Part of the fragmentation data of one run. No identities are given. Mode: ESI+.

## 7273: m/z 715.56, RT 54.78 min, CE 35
strong (>30%): 697.47 696.38
medium (5-30%): 552.06 535.41 534.37

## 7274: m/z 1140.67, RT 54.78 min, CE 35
strong (>30%): 1121.66 1082.67 1081.66
medium (5-30%): 1123.60 1122.65 1084.71 1083.65
weak (<5%): 1124.73 1053.69 1010.63

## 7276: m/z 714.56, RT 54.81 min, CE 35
strong (>30%): 696.40
medium (5-30%): 534.41
weak (<5%): 697.42 552.17

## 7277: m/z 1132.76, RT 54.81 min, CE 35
strong (>30%): 1101.44
weak (<5%): 1043.62

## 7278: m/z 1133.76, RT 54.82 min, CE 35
strong (>30%): 1102.49 1101.46
weak (<5%): 1043.49

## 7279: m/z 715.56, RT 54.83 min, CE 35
strong (>30%): 697.50 696.45
medium (5-30%): 535.44 534.43
weak (<5%): 552.13

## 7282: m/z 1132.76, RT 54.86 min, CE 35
strong (>30%): 1101.44
weak (<5%): 1043.46

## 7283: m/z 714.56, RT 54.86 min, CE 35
strong (>30%): 696.39
medium (5-30%): 697.49 534.48
weak (<5%): 552.04

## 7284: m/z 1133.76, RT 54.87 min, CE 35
strong (>30%): 1102.50 1101.49

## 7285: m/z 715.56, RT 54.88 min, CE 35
strong (>30%): 697.45 696.41
medium (5-30%): 535.50 534.43
weak (<5%): 552.12

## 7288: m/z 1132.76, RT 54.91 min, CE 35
strong (>30%): 1101.44
weak (<5%): 1102.60 1043.38

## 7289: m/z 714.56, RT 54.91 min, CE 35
strong (>30%): 696.41
medium (5-30%): 534.43
weak (<5%): 697.37

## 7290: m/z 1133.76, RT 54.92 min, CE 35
strong (>30%): 1102.50 1101.44

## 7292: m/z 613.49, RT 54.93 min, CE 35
strong (>30%): 596.50 595.49 521.47
medium (5-30%): 545.23 543.37 540.75 539.44 531.39 529.88 522.44 504.47 503.56 491.42 489.42 477.39 475.44 429.27 409.41 369.37 335.11 333.30 201.13

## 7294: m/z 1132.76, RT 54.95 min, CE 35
strong (>30%): 1101.44
weak (<5%): 1102.53 1043.67 892.32 665.36

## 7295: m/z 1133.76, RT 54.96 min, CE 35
strong (>30%): 1102.60 1101.56
medium (5-30%): 1100.94

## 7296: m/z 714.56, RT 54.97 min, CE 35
strong (>30%): 696.38
medium (5-30%): 697.45 534.44

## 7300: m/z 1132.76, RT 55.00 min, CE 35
strong (>30%): 1101.44
weak (<5%): 1043.59

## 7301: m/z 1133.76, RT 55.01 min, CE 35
strong (>30%): 1102.51 1101.49

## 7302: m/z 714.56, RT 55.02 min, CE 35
strong (>30%): 696.35
medium (5-30%): 534.34
weak (<5%): 697.33 552.22 516.57

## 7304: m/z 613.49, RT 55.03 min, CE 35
strong (>30%): 596.46 595.48 539.47 521.45
medium (5-30%): 557.54 529.57 522.58 504.71 503.50 489.18 475.59 461.29 457.40 449.46 415.26 397.50 356.93 355.24 337.04 335.36 317.38 299.38

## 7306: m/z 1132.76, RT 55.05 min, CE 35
strong (>30%): 1101.46
weak (<5%): 1043.52

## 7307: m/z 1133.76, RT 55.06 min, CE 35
strong (>30%): 1102.46 1101.46
weak (<5%): 1043.54

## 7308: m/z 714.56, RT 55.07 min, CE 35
strong (>30%): 696.35
medium (5-30%): 534.39
weak (<5%): 697.43

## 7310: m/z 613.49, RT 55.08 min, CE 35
strong (>30%): 595.60 539.59 521.46
medium (5-30%): 596.70 577.45 558.66 557.03 543.54 540.52 529.55 525.46 522.55 504.61 503.48 491.45 489.57 487.60 411.09 337.37 335.45 313.49 279.34

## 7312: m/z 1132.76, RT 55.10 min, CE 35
strong (>30%): 1101.48
weak (<5%): 1043.48 665.25

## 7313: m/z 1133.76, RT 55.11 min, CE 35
strong (>30%): 1102.51 1101.48

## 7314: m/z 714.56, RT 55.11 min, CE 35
strong (>30%): 696.35
medium (5-30%): 697.34 534.44
weak (<5%): 516.56

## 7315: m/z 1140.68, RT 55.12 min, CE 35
strong (>30%): 1121.69 1082.64 1081.59
medium (5-30%): 1123.67 1122.68 1084.73 1083.68
weak (<5%): 1111.61 1053.69 1011.56 1010.65

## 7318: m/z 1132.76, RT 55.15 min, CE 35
strong (>30%): 1101.42
weak (<5%): 1102.62 1043.57 665.29

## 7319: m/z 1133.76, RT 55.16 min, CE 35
strong (>30%): 1102.50 1101.50
weak (<5%): 1043.56

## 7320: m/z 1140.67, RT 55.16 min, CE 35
strong (>30%): 1121.75 1082.66 1081.61
medium (5-30%): 1123.65 1122.68 1084.69 1083.69
weak (<5%): 1053.75

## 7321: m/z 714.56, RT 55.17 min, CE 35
strong (>30%): 696.44
medium (5-30%): 534.39
weak (<5%): 516.49

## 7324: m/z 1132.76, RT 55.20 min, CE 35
strong (>30%): 1101.47
medium (5-30%): 1102.51
weak (<5%): 1043.28

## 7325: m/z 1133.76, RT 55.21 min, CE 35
strong (>30%): 1102.57 1101.46

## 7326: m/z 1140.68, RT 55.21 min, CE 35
strong (>30%): 1121.67 1082.69 1081.64
medium (5-30%): 1123.70 1122.72 1084.78 1083.66 1010.67
weak (<5%): 1124.86

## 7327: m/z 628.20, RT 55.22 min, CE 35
strong (>30%): 445.13 371.13 355.12
medium (5-30%): 609.42 608.38 592.67 429.10 414.37 341.19 267.16 223.20 207.18 191.21
weak (<5%): 579.27 550.58 413.38 396.34 388.54 371.97 356.26 297.19 280.95

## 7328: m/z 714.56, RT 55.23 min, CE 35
strong (>30%): 696.38
medium (5-30%): 697.40 534.46
weak (<5%): 573.66 571.58

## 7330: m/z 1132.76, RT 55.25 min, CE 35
strong (>30%): 1101.47
medium (5-30%): 665.42

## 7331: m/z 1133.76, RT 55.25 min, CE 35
strong (>30%): 1102.51 1101.54
medium (5-30%): 1100.93

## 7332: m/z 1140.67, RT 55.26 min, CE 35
strong (>30%): 1121.67 1082.71 1081.68
medium (5-30%): 1123.82 1122.69 1083.64
weak (<5%): 1084.70 1010.62

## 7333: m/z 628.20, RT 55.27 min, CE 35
strong (>30%): 608.31 445.04 370.99 355.17 223.13
medium (5-30%): 609.37 592.66 579.42 578.75 577.38 559.40 549.17 448.44 429.15 414.32 413.36 284.33 267.08 241.05 207.13 191.12
weak (<5%): 225.04

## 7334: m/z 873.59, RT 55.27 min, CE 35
strong (>30%): 594.36 593.34 533.34
medium (5-30%): 595.38 592.42 534.38
weak (<5%): 535.38

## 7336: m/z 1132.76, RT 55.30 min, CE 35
strong (>30%): 1101.48
medium (5-30%): 1043.49
weak (<5%): 665.27

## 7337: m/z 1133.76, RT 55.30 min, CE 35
strong (>30%): 1102.58 1101.45
medium (5-30%): 1100.85
weak (<5%): 1043.45

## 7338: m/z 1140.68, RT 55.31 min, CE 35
strong (>30%): 1121.70 1082.69 1081.62
medium (5-30%): 1123.66 1122.65 1084.69 1083.77
weak (<5%): 1053.66 1011.56 1010.58

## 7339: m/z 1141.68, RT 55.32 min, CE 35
strong (>30%): 1121.65 1082.65 1081.63
medium (5-30%): 1123.68 1122.67 1111.68 1084.77 1083.63 1010.79
weak (<5%): 1054.76

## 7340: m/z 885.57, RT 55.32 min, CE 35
strong (>30%): 607.34 547.32
medium (5-30%): 858.65 857.73 608.36 579.29 548.33
weak (<5%): 825.59 606.41 575.43

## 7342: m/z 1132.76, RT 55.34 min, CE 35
strong (>30%): 1101.49
weak (<5%): 1043.44

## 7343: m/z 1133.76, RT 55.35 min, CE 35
strong (>30%): 1102.48 1101.48
weak (<5%): 1044.45

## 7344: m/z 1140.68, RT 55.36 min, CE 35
strong (>30%): 1121.65 1082.72 1081.69
medium (5-30%): 1123.68 1122.65 1084.67 1083.70 1081.09 1010.70
weak (<5%): 1053.58

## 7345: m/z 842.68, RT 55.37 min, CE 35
strong (>30%): 680.49
medium (5-30%): 681.51 662.62

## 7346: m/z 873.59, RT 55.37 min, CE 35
strong (>30%): 594.29 593.32 533.37
medium (5-30%): 595.41 592.32 534.38
weak (<5%): 535.45

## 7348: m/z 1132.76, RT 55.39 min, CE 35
strong (>30%): 1101.50

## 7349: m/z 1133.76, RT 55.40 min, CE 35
strong (>30%): 1102.51 1101.48

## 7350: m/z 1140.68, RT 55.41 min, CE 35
strong (>30%): 1121.65 1082.66 1081.68
medium (5-30%): 1123.63 1122.69 1084.67 1083.62
weak (<5%): 1053.57 1011.58 1010.54

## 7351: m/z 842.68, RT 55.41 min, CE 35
strong (>30%): 680.55
medium (5-30%): 681.60 662.67
weak (<5%): 663.86 644.64

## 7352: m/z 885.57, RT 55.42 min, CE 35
strong (>30%): 607.33 547.36
medium (5-30%): 858.65 857.68 608.45 579.37 548.42
weak (<5%): 827.06 825.74 606.07 575.23

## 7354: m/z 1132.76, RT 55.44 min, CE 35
strong (>30%): 1101.46
weak (<5%): 1102.50 665.36

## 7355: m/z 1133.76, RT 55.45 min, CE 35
strong (>30%): 1102.57 1101.48
weak (<5%): 1043.53

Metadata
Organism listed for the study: Solanum melongena
MS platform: LTQ-FT (Thermo Fisher Scientific)
Run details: cultivar: Senryounigou; tissue: flesh of fruit; organism: Solanum melongena
Data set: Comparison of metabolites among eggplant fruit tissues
